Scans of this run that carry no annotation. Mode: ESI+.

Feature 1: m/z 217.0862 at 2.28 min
93.070	100
143.939	56
160.970	41
165.079	38
183.096	64
195.049	86
199.096	57
215.019	69
215.122	49

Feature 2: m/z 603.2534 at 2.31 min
106.037	5
179.050	6
215.005	4
215.101	5
233.087	7
247.082	5
261.087	11
261.106	10
262.092	7
262.112	4
263.240	4
265.149	6
291.095	6
291.123	4
291.155	5
293.134	4
303.117	6
337.053	5
337.112	12
338.057	4
338.108	8
339.181	7
365.053	5
365.138	100
366.125	15
378.201	4
428.176	5
491.842	6

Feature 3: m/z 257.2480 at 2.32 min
95.086	60
117.090	63
118.090	60
123.105	41
163.042	35
163.080	100
164.078	37
200.062	12
216.104	27
219.222	54
221.158	14
229.062	43
241.124	27
247.064	44

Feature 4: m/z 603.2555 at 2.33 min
200.180	5
233.088	9
245.051	7
261.101	19
262.106	6
262.124	7
288.071	7
291.166	5
337.113	10
338.081	8
339.118	6
340.223	6
365.055	7
365.139	100
366.144	24
367.141	6
374.092	6
402.329	7
407.992	6
409.071	10
418.059	7
429.195	8
434.906	6
436.203	6
442.491	7
518.395	5
566.157	8
601.105	5

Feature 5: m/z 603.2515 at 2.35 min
233.078	4
251.057	4
261.061	8
261.109	30
262.116	6
265.150	8
287.090	5
289.109	5
291.121	7
293.154	5
311.054	6
337.081	11
337.111	12
339.213	10
365.084	12
365.137	100
366.139	17
367.149	8
396.169	5
399.078	5
400.073	4
405.031	7
429.122	4
449.125	7
518.112	6
541.383	6
572.272	5
581.934	5

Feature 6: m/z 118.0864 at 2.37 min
111.720	8
118.086	100

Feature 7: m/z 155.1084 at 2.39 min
83.088	16
95.084	26
105.036	49
109.104	100
109.136	11
110.011	12
127.108	4
146.032	11
155.112	30

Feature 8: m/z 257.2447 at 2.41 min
85.097	17
107.091	6
117.068	18
119.092	17
121.070	24
125.088	15
126.099	18
145.122	24
153.123	12
158.119	17
163.021	17
163.040	60
163.069	100
163.800	5
164.072	17
165.073	24
171.137	19
217.071	16
220.195	17
232.991	14
235.085	19
235.988	17
238.175	14
239.055	22
239.121	33
247.093	32
253.064	15
257.241	52

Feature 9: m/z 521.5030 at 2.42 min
95.016	32
105.031	25
149.059	45
175.986	29
205.082	23
220.956	19
227.026	22
247.076	42
255.082	21
261.117	23
285.874	26
311.192	20
311.238	21
311.258	32
330.882	24
331.198	19
337.100	100
338.082	26
338.114	24
339.220	26
365.131	59
366.143	37
367.043	26
367.206	21
371.193	22
439.950	22
486.139	24
495.981	27

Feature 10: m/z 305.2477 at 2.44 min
145.088	94
160.979	100
204.035	92
215.258	42
247.143	92
253.000	73
279.691	37
281.079	29
285.111	83
303.034	88

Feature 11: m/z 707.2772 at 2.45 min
160.989	5
197.012	5
233.014	6
243.112	8
303.183	5
323.044	4
337.064	4
337.090	5
337.189	5
337.981	4
338.110	7
363.121	5
365.030	7
365.129	100
366.086	11
366.144	26
367.123	6
393.172	5
393.211	6
409.031	4
421.156	7
423.147	3
454.220	4
478.177	5
493.377	3
497.132	5
517.131	3
555.151	4

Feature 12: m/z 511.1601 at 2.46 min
155.116	3
201.029	4
229.065	3
233.016	3
233.076	100
234.046	4
234.084	12
235.091	5
269.161	5
271.088	4
301.001	6
301.020	5
301.073	46
302.082	10
303.006	4
303.068	5
303.089	4
337.061	4
337.100	12
338.107	5
339.106	6
339.172	4
445.092	3
475.456	3

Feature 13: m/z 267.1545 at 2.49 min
93.068	17
110.107	22
151.020	16
193.139	16
201.883	16
205.195	19
222.048	14
226.051	9
227.860	6
229.083	15
245.048	33
245.068	19
247.092	12
247.242	16
265.120	17
267.153	100

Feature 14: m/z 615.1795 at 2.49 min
149.061	7
163.064	10
217.075	7
272.080	8
273.101	10
288.999	11
289.112	6
297.170	6
301.052	7
301.083	10
303.057	5
319.199	10
331.023	7
337.024	6
337.067	46
337.106	100
338.111	29
339.215	6
365.137	6
372.088	6
375.195	5
400.055	6
405.166	10
421.002	6
425.132	7
531.128	7
573.092	8
613.162	11

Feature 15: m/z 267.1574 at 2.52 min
81.072	11
105.026	9
121.111	5
140.998	7
163.060	8
164.151	7
167.200	3
169.126	10
189.096	10
238.108	7
243.063	10
245.051	11
246.053	9
249.109	11
249.140	22
249.254	9
261.039	6
263.056	10
267.154	100

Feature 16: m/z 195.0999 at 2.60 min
185.008	6
191.029	5
195.099	100

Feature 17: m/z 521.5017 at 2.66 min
105.039	14
135.011	15
173.086	22
175.972	19
177.005	24
200.095	20
207.110	15
229.069	14
245.080	14
251.125	14
255.064	17
255.111	14
263.057	20
311.187	19
337.108	100
338.107	17
361.155	18
364.992	14
365.132	26
391.139	14
395.487	16
399.148	17
433.913	19
452.022	14
453.955	17
454.938	20
480.492	17
498.496	22

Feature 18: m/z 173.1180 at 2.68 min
109.089	14
109.099	17
110.109	15
113.097	18
132.946	19
150.010	15
173.115	100

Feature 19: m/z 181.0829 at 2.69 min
97.952	21
105.039	6
137.063	17
159.963	17
163.134	18
164.154	11
165.083	14
181.080	100

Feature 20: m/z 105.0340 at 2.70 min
95.044	14
105.036	100

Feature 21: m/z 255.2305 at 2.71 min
97.106	21
105.034	23
115.079	26
129.058	31
149.122	31
163.078	96
175.121	20
181.033	6
220.216	24
223.036	20
229.068	30
237.092	21
237.225	100
238.025	23
238.054	19
239.120	31
247.093	20

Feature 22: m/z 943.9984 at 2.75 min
321.219	10
339.199	11
365.137	9
413.264	12
428.050	7
470.105	6
502.892	3
585.191	4
601.306	9
624.874	6
626.205	4
631.122	3
631.368	2
635.631	2
653.995	3
664.386	8
710.297	2
739.341	4
741.074	6
743.995	6
902.023	14
935.054	6
942.416	4
943.987	100

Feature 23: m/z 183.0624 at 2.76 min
85.047	1
93.063	2
95.083	1
97.106	1
105.034	1
106.944	1
109.997	1
111.108	2
119.089	1
123.039	1
124.123	1
125.049	2
141.960	2
149.124	1
159.909	1
159.973	1
165.095	1
173.009	3
176.957	1
177.970	1
178.995	1
183.063	100

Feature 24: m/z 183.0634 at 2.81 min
90.942	1
95.052	5
108.962	4
141.953	8
142.964	6
155.103	4
159.970	22
165.054	2
165.085	3
165.124	4
183.062	100

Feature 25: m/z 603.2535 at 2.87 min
216.015	5
233.081	12
255.066	5
261.115	31
262.115	12
267.053	4
286.147	4
287.077	4
290.140	4
319.201	5
329.183	5
337.101	16
338.110	9
339.221	7
340.234	10
357.071	6
365.048	5
365.139	100
366.133	22
389.051	7
394.298	6
407.051	4
408.969	5
409.012	4
409.063	8
435.155	4
568.131	4
584.169	5

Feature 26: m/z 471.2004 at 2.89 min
105.035	5
130.162	6
170.092	4
196.866	5
225.046	6
233.078	25
259.087	4
260.802	4
261.054	8
261.109	100
262.063	4
262.114	18
263.117	3
268.849	4
286.123	4
297.049	6
333.008	3
469.101	3

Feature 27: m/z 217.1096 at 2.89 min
102.054	100
105.066	67
160.988	84
172.932	33
193.003	61
198.068	72

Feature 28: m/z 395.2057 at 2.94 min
185.116	62
186.120	5
232.094	3
233.079	100
234.054	4
234.077	11
237.056	3
337.101	4

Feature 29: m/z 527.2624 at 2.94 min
185.120	4
247.090	6
365.137	100
366.138	31
367.141	11
525.141	3

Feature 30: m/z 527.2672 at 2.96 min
185.110	8
201.088	3
229.076	5
243.100	3
247.084	8
365.049	5
365.137	100
366.139	30
367.142	11
525.139	5
525.186	8

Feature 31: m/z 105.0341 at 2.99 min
105.005	14
105.034	100
105.269	4

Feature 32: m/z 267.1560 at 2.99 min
105.014	8
173.122	6
180.021	7
195.156	11
197.004	5
198.991	8
211.018	4
211.067	9
217.014	12
231.100	6
242.999	11
245.045	6
246.010	7
247.057	3
249.095	3
249.154	9
251.192	2
251.231	5
259.029	6
263.061	9
265.261	6
267.153	100

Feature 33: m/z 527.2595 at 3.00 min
179.005	3
185.114	11
229.075	5
285.048	3
365.058	7
365.138	100
366.122	14
366.146	16
525.179	9

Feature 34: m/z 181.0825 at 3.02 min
105.035	7
106.044	7
107.074	19
109.104	9
133.027	6
135.107	6
159.969	12
163.088	5
163.132	100
163.168	9
164.150	5
166.039	6
175.049	4
181.083	59

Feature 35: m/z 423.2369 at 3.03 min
105.032	8
121.027	14
144.003	12
180.989	25
181.999	12
185.118	24
211.093	16
229.074	7
233.078	19
237.036	10
247.061	8
247.083	24
250.123	7
259.074	11
260.898	9
261.102	100
262.109	23
285.057	14
331.209	7
335.155	12
346.062	10
357.220	8
359.109	10
365.146	9
368.185	12
377.048	8
421.129	7
423.243	21

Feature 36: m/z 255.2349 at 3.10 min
83.088	27
97.099	45
98.976	21
111.076	29
113.099	34
115.079	16
125.137	24
133.064	21
137.132	17
149.045	26
149.130	27
163.020	27
163.052	25
163.068	17
163.110	22
163.153	46
196.991	23
199.101	24
218.019	16
220.197	13
231.037	24
237.165	13
237.217	100
238.189	23
239.146	25
247.079	17
253.215	19
255.232	36

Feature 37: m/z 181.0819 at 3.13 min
89.057	28
90.068	15
105.033	18
130.958	14
139.112	12
159.971	21
163.108	39
163.138	21
164.110	31
164.132	12
176.983	9
181.079	100

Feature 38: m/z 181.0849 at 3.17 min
85.103	9
97.904	4
98.064	8
105.037	19
108.041	7
113.971	11
123.079	12
139.060	3
141.957	8
158.928	13
159.965	17
163.130	24
164.138	11
165.055	13
165.091	19
173.045	13
181.083	100

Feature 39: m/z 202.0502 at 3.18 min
87.020	11
111.085	8
111.968	11
132.086	11
161.129	8
167.044	10
184.110	26
202.047	100

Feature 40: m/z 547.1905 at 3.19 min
233.078	17
337.104	100
338.103	23

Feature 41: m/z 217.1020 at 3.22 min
85.066	60
104.024	65
105.034	100
106.036	37
139.077	52
141.091	36
160.990	92
197.015	84
197.039	64
199.102	36
199.117	47
201.136	30
202.072	49
208.020	49
215.015	13

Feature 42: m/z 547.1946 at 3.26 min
233.077	10
337.102	100
338.103	20
339.115	4

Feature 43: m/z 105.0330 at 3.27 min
105.034	100
105.069	20

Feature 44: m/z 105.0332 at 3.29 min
76.839	22
105.035	100

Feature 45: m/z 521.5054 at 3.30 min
163.072	17
178.976	16
194.965	20
205.116	17
211.062	22
215.941	20
219.063	26
229.073	16
233.077	16
247.090	15
258.115	14
265.094	17
285.880	18
303.024	18
320.992	14
321.899	13
337.105	100
346.159	14
351.104	19
365.122	24
431.949	13
433.963	16
484.202	18
484.270	14
500.494	20
504.135	18
507.962	20
519.289	13

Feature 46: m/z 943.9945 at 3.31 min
140.906	10
205.084	5
337.095	5
365.904	3
399.115	5
410.982	5
413.903	4
439.197	6
475.069	4
480.488	7
519.074	3
520.098	3
603.932	6
627.292	4
629.088	6
644.266	4
664.302	4
730.849	7
762.253	3
774.127	5
848.929	3
870.006	7
875.456	5
897.912	6
935.030	3
940.378	6
941.001	5
943.986	100

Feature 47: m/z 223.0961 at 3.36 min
139.103	72
147.112	61
161.107	100
164.035	90
179.109	70
185.002	90
201.040	68
203.061	54
205.116	67

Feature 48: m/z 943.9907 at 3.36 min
233.089	13
249.032	6
265.137	4
337.099	4
338.070	4
391.156	4
402.012	7
407.051	7
436.792	7
453.036	3
527.662	5
586.235	5
597.177	5
629.013	6
657.845	4
663.345	6
664.364	3
677.911	7
687.377	3
705.151	8
707.098	5
767.079	5
787.213	7
807.558	4
927.241	5
940.373	4
941.366	9
943.992	100

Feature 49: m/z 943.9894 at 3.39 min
313.164	7
331.147	6
363.079	8
398.039	10
419.908	5
450.130	7
495.116	2
541.064	2
545.237	7
631.177	9
639.988	6
641.179	5
643.167	8
663.280	4
677.983	10
689.147	7
720.854	5
738.052	8
785.105	2
883.289	8
916.161	5
921.349	5
941.461	5
943.993	100

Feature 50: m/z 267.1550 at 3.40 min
95.088	10
118.947	6
135.080	6
139.145	5
149.106	7
155.109	7
163.117	3
167.103	5
190.118	3
209.161	5
215.031	5
240.973	6
243.029	7
243.106	6
245.044	9
245.069	8
247.064	6
249.215	5
255.097	7
261.064	5
262.093	5
265.258	15
267.158	100

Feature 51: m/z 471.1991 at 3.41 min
130.131	8
160.989	8
215.028	7
217.125	8
227.040	8
233.050	12
233.084	61
234.079	13
234.958	5
239.133	7
260.959	11
261.049	6
261.109	100
262.117	16
263.036	5
263.099	7
299.029	5
303.152	7
307.174	6
312.270	7
394.965	6
435.174	4
469.268	5

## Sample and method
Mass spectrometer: maXis
Sample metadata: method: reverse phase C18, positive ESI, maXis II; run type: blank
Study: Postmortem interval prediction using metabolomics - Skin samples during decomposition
